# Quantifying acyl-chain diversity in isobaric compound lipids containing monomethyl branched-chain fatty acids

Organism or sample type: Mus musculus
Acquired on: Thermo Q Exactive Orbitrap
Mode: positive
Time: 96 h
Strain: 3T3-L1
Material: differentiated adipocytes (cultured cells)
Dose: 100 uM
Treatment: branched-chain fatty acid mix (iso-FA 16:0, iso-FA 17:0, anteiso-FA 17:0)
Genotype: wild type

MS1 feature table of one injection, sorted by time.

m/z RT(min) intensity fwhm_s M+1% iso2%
708.5109 19.85 2.7e7 7 48 13
680.4794 19.85 1.7e7 6 45 11
782.5656 19.85 1.0e7 6 50 -
722.5272 19.85 7.9e6 7 55 -
799.6024 19.85 7.2e6 9 - -
1342.9265 19.85 6.1e6 5 84 48
327.0774 19.85 5.0e6 6 21 -
806.5669 19.85 4.8e6 5 50 -
764.5728 19.86 1.6e8 7 54 14
750.5564 19.86 1.4e8 8 52 14
704.5218 19.86 4.4e7 8 41 11
736.5416 19.86 2.7e7 7 51 16
754.5723 19.86 4.0e6 7 47 -
778.5893 19.86 3.8e6 8 70 -
834.5997 19.88 4.0e7 6 54 18
730.5380 19.88 2.5e7 7 46 -
780.5894 19.89 7.3e6 7 51 -
724.5271 19.92 1.1e8 6 44 11
674.5110 19.92 2.7e7 6 43 8
700.5269 19.93 9.6e6 9 48 11
762.5425 19.93 8.6e6 7 49 -
1494.1463 19.98 5.6e6 6 110 46
704.5580 19.99 8.6e6 7 49 -
776.5573 19.99 4.4e6 7 56 15
786.5993 20.03 1.8e8 9 49 13
1546.1773 20.03 9.0e6 8 96 51
760.5842 20.05 7.2e8 10 47 12
582.5083 20.05 1.4e7 6 31 9
782.5660 20.05 1.1e7 12 50 -
311.2573 20.05 6.6e6 7 19 -
730.5738 20.05 5.9e6 8 37 -
547.4712 20.05 4.2e6 7 36 10
731.6052 20.06 4.2e7 7 43 10
1520.1618 20.06 1.9e7 9 88 44
810.5993 20.11 1.0e8 6 51 16
798.5991 20.11 1.6e7 9 46 13
742.5374 20.11 7.3e6 8 41 -
1570.1774 20.11 5.1e6 5 87 55
792.5523 20.12 1.8e7 6 49 14
836.6148 20.12 1.3e7 7 55 15
706.5733 20.12 4.0e6 6 48 -
820.6418 20.12 3.6e6 8 53 20
794.6270 20.13 1.1e7 6 47 -
712.5265 20.13 4.4e6 8 49 12
520.5081 20.16 2.0e7 6 36 6
538.5187 20.16 1.1e7 6 39 7
732.5868 20.16 5.4e6 8 53 11
629.5493 20.16 3.6e6 7 42 15
738.5427 20.18 3.2e7 6 49 13
688.5265 20.18 6.5e6 7 46 11
748.5843 20.19 1.3e8 8 46 12
764.5564 20.21 6.7e6 7 53 -
757.6210 20.22 6.3e6 7 39 8
750.5428 20.25 5.5e6 6 49 -
768.5889 20.26 1.5e7 6 48 -
744.5537 20.28 2.5e7 7 47 13
798.5992 20.28 2.3e7 7 49 -
718.5379 20.29 4.9e7 8 44 10
794.6034 20.29 6.3e6 8 52 -
824.6153 20.32 5.0e6 8 55 15
768.5538 20.34 7.1e7 7 49 14
756.5539 20.34 3.9e6 8 46 13
794.5687 20.35 7.3e6 6 50 -
800.6150 20.39 1.3e7 10 48 12
796.6198 20.39 4.0e6 7 49 7
718.5737 20.41 2.0e7 7 43 -
812.6154 20.42 1.6e7 9 53 16
774.6001 20.44 2.2e8 8 48 13
762.6004 20.44 2.3e7 9 47 12
744.5898 20.44 1.8e7 8 47 -
796.5819 20.44 1.3e7 8 48 -
770.6054 20.44 5.5e6 10 50 -
570.5087 20.44 4.2e6 6 41 8
596.5243 20.46 6.0e6 6 39 8
752.5582 20.51 1.5e7 8 49 -
756.5532 20.51 5.9e6 7 48 -
746.6046 20.52 3.0e7 8 49 11
726.5427 20.52 2.2e7 6 47 12
720.5896 20.52 8.7e6 6 45 12
598.5038 20.52 3.7e6 9 37 10
537.5351 20.54 1.3e8 6 39 7
638.6552 20.54 6.7e7 6 46 10
624.6396 20.54 5.1e7 6 45 9
610.6241 20.54 1.2e7 6 46 10
582.5930 20.54 1.1e7 6 40 7
282.2786 20.54 5.1e6 6 19 -
596.6087 20.54 4.5e6 6 43 9
776.5577 20.54 4.4e6 6 39 -
559.5168 20.55 4.8e6 7 39 10
772.6202 20.55 4.2e6 9 49 -
782.5687 20.55 4.1e6 7 49 -
624.5197 20.56 1.4e7 9 43 10
838.6313 20.61 4.1e6 7 54 18
762.6002 20.62 3.1e7 7 - -
812.6158 20.65 4.0e7 6 50 -
732.5889 20.65 7.9e6 7 43 -
732.5538 20.66 2.1e7 7 43 11
702.5429 20.71 1.7e7 8 44 11
728.5586 20.71 7.9e6 8 46 12
752.5586 20.74 1.8e7 6 47 -
740.5586 20.74 8.3e6 7 50 13
763.6034 20.75 1.5e7 7 25 5
814.6273 20.75 6.7e6 11 46 14
734.6051 20.75 4.5e6 7 45 -
1576.2255 20.79 4.8e6 6 96 52
788.6160 20.81 2.6e8 7 49 13
810.5972 20.81 2.0e7 7 46 -
785.6535 20.81 4.6e6 7 43 11
584.5245 20.85 2.2e7 5 40 8
610.5402 20.85 2.1e7 6 41 11
589.4798 20.85 1.3e7 6 38 9
549.4873 20.85 8.6e6 6 39 8
311.2576 20.85 8.3e6 6 21 2
313.2732 20.85 6.0e6 5 20 3
575.5030 20.85 5.0e6 6 43 7
339.2889 20.85 4.3e6 6 23 2
770.5691 20.87 2.1e7 6 48 13
615.4954 20.87 8.1e6 6 40 10
759.6372 20.88 1.2e7 7 46 12
811.6682 20.91 2.4e7 7 51 14
716.5584 20.91 6.1e6 8 45 -
638.5352 20.92 3.4e7 7 43 12
612.5196 20.94 1.2e7 10 40 10
666.5666 20.94 7.2e6 7 46 16
643.4903 20.94 5.4e6 7 44 10
776.6160 20.97 2.0e7 6 49 13
802.6316 21.00 9.2e6 8 51 17
548.5399 21.00 4.8e6 6 42 7
746.5694 21.01 2.5e7 7 46 12
785.6528 21.03 1.1e7 7 52 13
436.3417 21.03 1.1e7 108 29 5
754.5742 21.04 4.7e6 7 55 -
464.3730 21.05 5.2e6 235 32 -
603.4958 21.08 6.4e6 14 38 9
413.2658 21.14 8.7e6 42 25 3
799.6690 21.16 5.7e6 7 50 14
598.5404 21.21 6.1e6 7 41 9
652.5510 21.23 8.4e7 7 44 12
680.5821 21.23 1.4e7 8 48 17
657.5058 21.23 1.4e7 8 43 10
708.6133 21.23 4.4e6 9 52 -
694.5976 21.23 4.2e6 7 46 -
754.5741 21.26 6.5e6 6 50 -
631.4904 21.30 5.5e6 12 40 9
738.6237 21.30 4.8e6 11 52 14
626.5352 21.31 3.7e7 13 43 10
565.5664 21.36 1.2e8 6 40 8
666.6865 21.36 6.7e7 6 45 10
652.6710 21.36 4.4e7 6 45 11
638.6553 21.36 1.0e7 7 43 9
610.6244 21.36 9.0e6 6 40 9
587.5480 21.36 8.6e6 7 43 8
624.6402 21.36 4.3e6 6 42 9
813.6839 21.49 4.5e7 6 53 15
835.6657 21.49 1.1e7 6 55 14
617.5110 21.56 8.1e6 7 41 9
313.2731 21.56 5.4e6 6 19 -
591.4955 21.56 4.0e6 6 35 7
577.5185 21.56 3.8e6 7 44 11
666.5661 21.57 3.8e7 14 46 -
612.5557 21.57 1.2e7 7 42 10
662.5713 21.57 7.8e6 6 48 11
638.5716 21.57 6.4e6 6 44 -
671.5211 21.57 5.7e6 15 47 12
694.5975 21.57 5.7e6 15 46 -
339.2888 21.57 4.9e6 6 19 -
667.5280 21.57 3.7e6 6 45 10
787.6681 21.60 1.8e7 7 52 13
809.6510 21.60 4.0e6 7 47 -
640.5506 21.66 6.8e7 11 44 10
668.5798 21.66 1.1e7 12 42 11
645.5055 21.66 8.7e6 13 43 10
614.5351 21.66 8.3e6 12 39 9
832.6629 21.66 4.2e6 6 54 15
596.5970 21.68 6.1e6 7 42 9
813.6842 21.75 1.2e7 7 51 22
806.6480 21.75 5.1e6 6 47 16
784.6652 21.75 4.4e6 6 54 15
685.5364 21.91 8.7e6 7 44 12
708.6129 21.91 6.9e6 9 45 -
680.5815 21.92 6.5e7 8 46 -
654.5663 21.94 1.8e8 8 44 11
682.5952 21.94 2.2e7 8 41 11
628.5505 21.94 2.1e7 11 42 9
659.5208 21.94 2.0e7 8 44 10
710.6281 21.94 7.9e6 9 49 -
724.6439 21.94 6.7e6 8 47 14
738.6594 21.94 4.7e6 8 50 10
381.2992 21.94 4.7e6 6 27 -
801.6843 21.95 5.0e6 7 47 16
593.5974 22.08 5.1e7 6 42 9
694.7174 22.08 3.1e7 6 48 12
680.7019 22.08 1.9e7 6 48 12
666.6866 22.08 4.2e6 6 45 11
647.4581 22.09 5.6e6 7 45 10
615.5791 22.09 3.8e6 8 44 10
694.5974 22.15 2.3e7 15 49 -
673.5368 22.15 1.0e7 14 - -
668.5820 22.17 7.3e7 16 46 12
696.6119 22.17 1.0e7 16 - -
